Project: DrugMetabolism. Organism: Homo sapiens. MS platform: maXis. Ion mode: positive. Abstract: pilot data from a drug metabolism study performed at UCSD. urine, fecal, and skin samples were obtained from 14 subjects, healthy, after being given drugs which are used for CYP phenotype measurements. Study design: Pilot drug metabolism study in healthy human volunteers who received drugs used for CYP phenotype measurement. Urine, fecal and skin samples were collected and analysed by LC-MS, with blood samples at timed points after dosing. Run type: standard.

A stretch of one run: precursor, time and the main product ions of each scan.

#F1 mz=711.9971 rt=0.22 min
Peak m/z, RelativeIntensity
644.0082, 1.000
645.0201, 0.292
158.9605, 0.116
545.6719, 0.110
656.7253, 0.103
390.7966, 0.100
648.7709, 0.097
302.9055, 0.088
90.9756, 0.085
615.8183, 0.081
200.9513, 0.072
639.8218, 0.063
288.8751, 0.060
288.9142, 0.060
540.9546, 0.060
392.9276, 0.053

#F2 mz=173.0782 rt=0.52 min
Peak m/z, RelativeIntensity
173.0803, 1.000
132.0059, 0.107
169.8168, 0.082
131.9294, 0.074
84.9573, 0.055

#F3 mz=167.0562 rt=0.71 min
Peak m/z, RelativeIntensity
167.0582, 1.000
84.9589, 0.151
110.0346, 0.074
125.9899, 0.068
102.9734, 0.064
143.9928, 0.058

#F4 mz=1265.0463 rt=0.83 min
Peak m/z, RelativeIntensity
644.0129, 1.000
645.0169, 0.179
609.3242, 0.145
931.1597, 0.047
920.8085, 0.041
1191.6005, 0.038
611.8059, 0.035

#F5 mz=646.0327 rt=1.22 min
Peak m/z, RelativeIntensity
644.0121, 1.000

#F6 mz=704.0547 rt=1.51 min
Peak m/z, RelativeIntensity
644.0109, 1.000
645.0214, 0.143
643.9421, 0.102

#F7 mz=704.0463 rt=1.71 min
Peak m/z, RelativeIntensity
644.0110, 1.000
645.0120, 0.169

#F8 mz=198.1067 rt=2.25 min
Peak m/z, RelativeIntensity
198.1075, 1.000
138.0657, 0.103
139.0668, 0.008

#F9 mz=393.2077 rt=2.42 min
Peak m/z, RelativeIntensity
264.9280, 1.000
307.9891, 0.958
356.2463, 0.936
330.9348, 0.809
358.0198, 0.745
347.9215, 0.724
270.9458, 0.660
210.8376, 0.638
350.0080, 0.638
292.9431, 0.447
357.0399, 0.362

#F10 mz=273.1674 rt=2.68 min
Peak m/z, RelativeIntensity
273.1687, 1.000
118.9987, 0.128
250.8773, 0.109
186.9261, 0.103
204.0076, 0.088
249.0224, 0.070
206.9374, 0.052

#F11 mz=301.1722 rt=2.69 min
Peak m/z, RelativeIntensity
301.1745, 1.000
286.1498, 0.120
243.1321, 0.049
150.0902, 0.047
299.1569, 0.037
271.1224, 0.032
272.1242, 0.022
144.9909, 0.021
169.8139, 0.021
278.9995, 0.020
209.9310, 0.016
252.1041, 0.016
278.9203, 0.016
279.0751, 0.015
240.0835, 0.012
233.2893, 0.012

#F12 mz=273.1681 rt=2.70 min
Peak m/z, RelativeIntensity
273.1699, 1.000
254.2568, 0.093
199.1676, 0.086
213.9487, 0.066
252.9153, 0.059
